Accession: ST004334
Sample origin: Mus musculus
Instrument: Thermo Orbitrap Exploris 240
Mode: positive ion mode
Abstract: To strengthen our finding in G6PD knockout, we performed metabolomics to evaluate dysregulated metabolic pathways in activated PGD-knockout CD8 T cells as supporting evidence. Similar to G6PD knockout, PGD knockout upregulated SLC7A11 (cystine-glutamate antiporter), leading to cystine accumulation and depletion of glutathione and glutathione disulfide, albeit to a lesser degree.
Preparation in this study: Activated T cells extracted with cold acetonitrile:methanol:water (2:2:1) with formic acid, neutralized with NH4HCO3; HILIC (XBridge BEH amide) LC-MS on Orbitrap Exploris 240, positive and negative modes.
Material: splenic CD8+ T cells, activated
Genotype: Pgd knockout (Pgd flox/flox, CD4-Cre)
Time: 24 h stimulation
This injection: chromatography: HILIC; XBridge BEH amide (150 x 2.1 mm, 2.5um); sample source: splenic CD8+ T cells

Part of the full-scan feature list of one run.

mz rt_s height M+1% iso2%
152.071 337 8.1e5 7 -
178.159 337 7.2e5 - -
164.143 341 9.0e5 - -
122.096 347 2.0e6 - -
164.143 348 8.9e5 - -
150.128 348 8.6e5 - -
157.134 360 1.3e6 - -
139.123 360 1.0e6 - -
122.096 361 2.2e6 - -
164.143 362 8.9e5 - -
178.159 363 7.2e5 - -
150.128 366 8.5e5 - -
179.041 366 8.0e5 - -
167.093 376 1.6e6 6 -
122.096 377 2.2e6 - -
179.040 377 1.0e6 - -
178.159 381 7.5e5 - -
150.128 382 8.8e5 - -
164.143 383 9.1e5 - -
122.096 384 2.4e6 - -
164.143 392 9.3e5 - -
178.159 392 7.7e5 - -
122.096 393 2.3e6 - -
122.096 396 2.4e6 9 -
179.040 396 1.3e6 - -
177.044 396 1.3e6 - -
122.096 399 2.4e6 9 -
122.096 402 2.2e6 - -
177.043 402 1.4e6 - -
130.159 402 1.2e6 - -
122.096 407 2.1e6 - -
179.040 407 1.7e6 - -
496.340 411 9.7e6 28 5
524.371 411 7.5e6 29 5
130.159 411 6.6e6 - -
522.356 411 2.9e6 30 -
194.081 411 2.0e6 9 -
643.226 411 1.3e6 33 6
669.205 411 7.1e5 35 -
195.123 414 6.5e6 8 1
239.149 414 6.1e6 10 1
300.202 414 3.3e6 12 1
344.228 414 1.9e6 14 2
283.175 414 1.8e6 12 1
256.175 414 1.5e6 9 -
130.159 415 7.9e6 8 -
177.043 415 3.3e6 - -
261.131 415 9.6e5 8 -
217.105 415 9.6e5 7 -
338.050 418 2.0e6 - -
716.062 418 1.1e6 - -
336.053 418 9.6e5 - -
554.057 418 9.0e5 - -
713.067 419 1.3e7 15 79
711.070 419 1.1e7 17 -
717.060 419 5.7e6 7 41
709.074 419 5.2e6 14 -
340.047 419 1.6e6 - -
707.077 419 1.2e6 9 -
552.060 419 1.1e6 - -
553.059 419 1.1e6 - -
285.047 419 8.9e5 - -
551.062 419 7.9e5 - -
721.055 419 7.6e5 - -
177.044 420 3.6e6 0 100
181.038 420 1.2e6 - -
528.180 423 1.6e6 28 4
170.081 431 7.7e5 - -
227.125 436 2.8e6 8 -
178.123 443 1.6e6 11 -
203.015 459 7.7e5 2 -
195.122 466 3.4e6 - -
158.154 475 8.1e5 8 -
137.069 476 7.5e5 3 -
246.170 483 7.2e5 10 -
144.982 486 7.4e5 - -
256.175 488 7.8e5 - -
195.123 491 4.4e6 - -
120.081 491 1.4e6 - -
335.106 492 2.1e7 19 4
393.159 492 1.4e6 19 4
300.202 492 1.2e6 13 1
353.116 493 2.2e7 19 4
411.170 493 1.9e6 19 4
375.099 493 1.6e6 16 4
220.118 494 5.8e6 9 1
120.081 495 5.0e6 - -
242.100 495 4.7e6 9 1
278.171 496 1.3e6 10 1
205.097 500 3.4e6 11 -
188.070 500 2.6e6 - -
120.081 501 6.3e6 10 -
166.086 502 1.3e7 10 -
120.081 505 6.4e6 10 -
198.087 512 7.9e5 - -
232.154 516 2.4e6 11 4
120.081 517 2.8e6 - -
687.215 521 1.1e6 36 6
179.035 523 9.5e5 - -
132.102 524 1.6e7 10 -
132.102 531 2.6e7 0 -
133.105 532 1.8e6 2 -
281.074 535 9.1e5 10 -
303.056 535 8.1e5 13 -
797.245 535 7.3e5 35 10
198.087 536 1.9e6 8 -
195.123 537 2.7e6 - -
239.149 537 2.2e6 - -
133.105 545 1.4e6 - -
179.035 551 1.1e6 - -
132.102 558 2.5e7 - -
132.102 563 2.5e7 7 -
195.123 564 2.5e6 - -
133.105 566 1.2e6 - -
179.035 570 1.3e6 - -
158.118 572 7.8e5 7 -
218.139 573 1.9e6 10 1
150.058 575 3.4e6 5 4
133.032 575 7.6e5 4 3
176.139 576 2.0e6 - -
134.117 576 8.4e5 - -
132.102 579 6.3e6 - -
134.118 588 9.6e5 4 -
303.056 592 7.9e5 10 -
176.139 597 8.3e6 8 1
165.054 599 7.3e5 - -
281.074 600 1.0e6 9 1
182.081 602 3.1e6 - -
132.102 602 1.1e6 - -
152.032 604 1.2e6 3 -
165.054 608 9.0e5 - -
203.053 610 1.1e6 4 -
182.081 614 3.1e6 10 -
179.035 614 1.1e6 2 43
165.053 614 1.0e6 - -
335.106 625 1.6e6 17 3
144.982 626 1.1e6 - -
126.022 630 1.7e7 3 6
197.053 630 2.1e6 4 -
175.071 630 1.6e6 5 -
148.004 630 7.5e5 - -
198.025 631 6.8e6 5 9
184.072 631 2.6e6 7 -
353.083 631 1.2e6 11 8
126.022 632 2.2e7 2 4
251.036 632 2.5e6 3 8
228.098 632 2.1e6 9 -
300.202 633 1.1e6 13 1
243.101 633 7.2e5 6 4
204.123 639 1.9e6 - -
229.154 649 9.9e5 10 -
144.982 651 9.4e5 - -
144.982 655 9.6e5 - -
204.123 661 1.5e7 10 2
239.149 661 2.8e6 - -
205.061 661 8.9e5 - -
256.175 662 7.6e5 9 -
205.067 663 8.3e6 7 1
144.982 663 9.2e5 - -
195.122 667 4.2e6 - -
239.148 667 2.9e6 - -
203.052 670 4.1e6 7 1
239.148 675 2.8e6 - -
174.123 681 1.0e6 6 -
198.097 683 1.5e6 5 27
204.134 688 1.0e6 - -
203.052 689 3.3e6 - -
205.061 692 9.2e5 - -
204.134 697 1.9e6 7 -
199.044 702 9.9e5 - -
144.982 707 8.3e5 - -
144.982 716 9.8e5 - -
144.982 726 1.2e6 - -
144.982 732 1.2e6 - -
132.065 745 8.3e6 - -
195.123 748 4.3e6 - -
151.096 748 9.2e5 - -
194.102 750 1.7e6 - -
132.066 751 1.9e7 5 -
242.077 752 1.3e6 9 -
132.068 754 2.1e7 5 -
132.069 755 2.8e7 - -
132.071 756 1.8e7 - -
133.080 756 1.3e6 - -
132.073 758 3.3e7 - -
132.076 766 6.5e7 5 -
195.123 766 4.7e6 - -
263.146 766 7.3e5 8 -
132.076 769 5.2e7 6 -
151.096 769 8.5e5 - -
132.074 772 1.9e7 - -
132.068 772 1.1e7 6 -
175.108 773 9.8e5 7 -
132.066 774 1.3e7 5 -
195.123 774 5.2e6 - -
239.149 774 3.7e6 11 -
194.102 774 2.6e6 7 -
151.096 774 9.5e5 - -
384.089 774 7.3e5 13 8
203.139 776 1.2e6 9 2
176.092 776 1.1e6 7 -
256.175 776 9.7e5 - -
162.112 777 5.9e7 8 1
183.074 777 2.1e6 6 -
144.982 777 1.6e6 4 48
146.092 778 2.0e6 4 20
129.066 778 1.8e6 9 1
161.092 778 1.7e6 5 -
147.076 778 1.5e6 - -
132.102 778 1.0e6 5 -
130.050 780 6.3e6 - -
195.123 781 5.2e6 - -
239.149 781 3.8e6 - -
355.011 781 3.2e6 11 56
148.079 781 2.0e6 - -
359.007 781 1.2e6 9 -
344.228 781 8.7e5 14 2
170.092 782 2.3e6 6 -
300.202 782 1.6e6 - -
146.981 782 7.6e5 - -
129.066 784 4.5e6 4 -
144.982 784 1.7e6 - -
130.050 785 3.3e7 0 -
148.060 785 3.0e7 6 1
133.061 785 2.2e6 4 -
131.053 785 1.8e6 4 -
147.076 786 5.2e7 5 1
169.058 786 2.9e6 5 -
134.045 790 2.9e6 5 1
217.129 790 7.2e5 8 -
130.050 791 2.1e7 - -
134.045 793 3.7e6 4 1
203.114 794 1.3e7 8 1
249.986 794 1.6e6 6 38
229.155 796 1.2e6 10 -
146.118 798 1.2e6 - -
146.118 801 3.3e6 6 4
216.063 802 8.6e5 5 -
258.110 804 6.9e7 9 1
336.087 804 1.8e6 7 3
293.098 804 1.7e6 11 -
195.123 805 4.7e6 - -
176.103 805 2.4e6 6 -
161.092 806 3.9e6 8 -
160.133 806 3.1e6 13 -
315.080 806 2.1e6 10 -
159.076 806 1.6e6 6 -
175.108 806 8.3e5 12 18
280.092 806 7.9e5 9 -
331.045 808 3.2e6 10 -
175.108 809 2.1e6 5 -
130.050 811 1.6e6 - -
241.031 813 4.3e6 5 -
664.116 813 1.2e6 31 11
263.013 813 9.4e5 4 6
132.102 816 7.5e5 - -
147.076 818 3.0e6 - -
130.050 818 1.8e6 - -
148.060 818 7.4e5 - -
293.098 819 8.2e5 9 -
144.982 822 1.6e6 - -
186.016 822 1.0e6 2 -
218.125 822 8.0e5 4 -
146.980 822 7.1e5 - -
259.021 824 5.6e6 7 16
508.002 824 4.8e6 22 10
427.095 824 2.8e6 14 8
483.015 824 1.0e6 13 46
277.032 824 1.0e6 6 13
170.058 827 9.5e6 4 1
247.094 827 1.6e6 19 6
502.002 827 9.4e5 23 13
156.042 829 8.0e5 - -
227.114 831 8.0e5 6 -
142.026 833 1.2e6 - -
130.050 833 1.1e6 - -
132.102 837 9.8e5 - -
195.123 840 5.6e6 - -
239.149 840 3.8e6 - -
256.175 840 1.0e6 11 -
184.073 841 7.3e7 6 1
262.051 841 3.8e6 4 3
286.087 841 9.1e5 7 3
206.055 841 7.4e5 5 -
151.096 844 1.2e6 - -
195.123 847 5.4e6 9 1
156.077 866 1.6e6 6 -
315.152 868 8.9e5 9 -
176.875 878 2.5e6 - -
136.940 879 7.9e5 - -
176.875 885 6.6e6 - -
178.873 885 1.4e6 - -
189.052 885 1.3e6 - -
174.896 885 7.9e5 - -
212.852 886 8.5e5 - -
212.852 895 1.0e6 - -
176.875 898 1.1e7 1 22
233.078 898 4.8e6 9 7
277.105 898 3.9e6 11 7
321.131 898 1.8e6 13 7
174.896 898 9.5e5 - -
136.940 899 4.5e6 2 15
232.842 899 1.0e6 - -
314.787 899 8.2e5 2 38
160.901 903 2.8e6 - -
136.940 907 4.1e6 - -
218.943 908 1.4e6 2 12
200.894 908 1.1e6 - -
216.868 908 8.9e5 - -
160.901 909 6.8e6 1 16
144.927 909 4.2e6 - -
128.953 909 1.3e6 - -
282.840 909 8.5e5 - -
202.969 909 8.3e5 - -
266.866 911 1.4e6 1 12
144.927 913 9.3e6 - -
120.966 913 7.1e5 - -
184.920 915 2.1e6 - -
128.953 916 2.5e7 - -
250.892 916 3.0e6 1 5
290.884 916 1.1e6 2 5
202.969 917 3.9e6 3 5
120.966 917 8.9e5 - -
234.918 917 6.5e6 - -
250.949 917 6.4e6 - -
242.962 917 2.8e6 3 5
266.923 918 1.8e6 3 6
332.895 918 8.4e5 4 6
348.926 918 7.3e5 5 -
284.973 919 5.8e6 5 6
340.882 919 1.1e6 3 -
234.918 920 7.0e6 2 -
168.946 920 4.1e6 - -
274.910 920 2.8e6 - -
308.934 920 2.0e6 4 6
318.900 921 1.7e6 - -
366.976 922 1.9e6 8 -
390.937 922 1.3e6 - -
128.954 923 4.4e7 - -
173.078 923 1.5e6 - -
448.979 925 1.2e6 - -
422.886 926 9.0e5 - -
128.954 928 4.9e7 - -
268.989 929 9.6e5 - -
706.934 935 7.2e5 - -
128.954 936 4.9e7 - -
157.083 937 7.9e5 - -
186.990 939 1.0e6 - -
481.917 939 8.7e5 - -
458.946 940 2.7e6 9 -
254.983 941 1.3e6 - -
187.001 941 1.2e6 - -
518.967 941 1.0e6 - -
728.916 941 1.0e6 17 -
144.985 942 5.6e6 - -
496.959 942 4.2e6 - -
375.966 942 2.3e6 - -
551.451 942 1.5e6 - -
624.931 942 9.0e5 - -
599.016 942 8.3e5 - -
186.995 943 1.4e8 - -
540.949 943 3.3e6 10 -
293.963 943 2.2e6 - -
510.450 943 1.6e6 - -
674.455 943 1.4e6 - -
386.944 943 1.4e6 - -
563.431 943 8.6e5 68 -
498.970 943 7.7e5 - -
414.956 944 3.2e6 - -
435.010 944 1.5e6 10 -
128.955 944 1.3e6 - -
615.913 946 1.5e6 - -
486.489 946 1.4e6 31 -
292.956 946 1.0e6 - -
797.460 946 8.0e5 - -
187.999 947 6.2e6 16 -
415.965 947 2.5e6 - -
704.955 947 1.9e6 15 -
796.960 947 1.8e6 20 -
767.939 947 1.7e6 18 -
269.995 947 1.6e6 - -
574.911 947 1.4e6 - -
786.959 947 1.2e6 21 -
469.448 947 1.1e6 - -
646.913 947 1.0e6 - -
645.435 947 9.4e5 90 -
861.922 947 7.1e5 22 -
268.998 948 2.2e8 7 1
433.005 948 6.8e7 11 -
351.002 948 6.3e7 9 2
515.008 948 4.6e7 12 3
292.960 948 4.2e7 - -
226.988 948 3.9e7 - -
374.963 948 3.2e7 - -
538.969 948 3.0e7 10 2
456.966 948 3.0e7 8 -
597.011 948 2.5e7 14 -
620.973 948 2.2e7 13 3
679.015 948 1.4e7 17 5
702.976 948 1.4e7 15 3
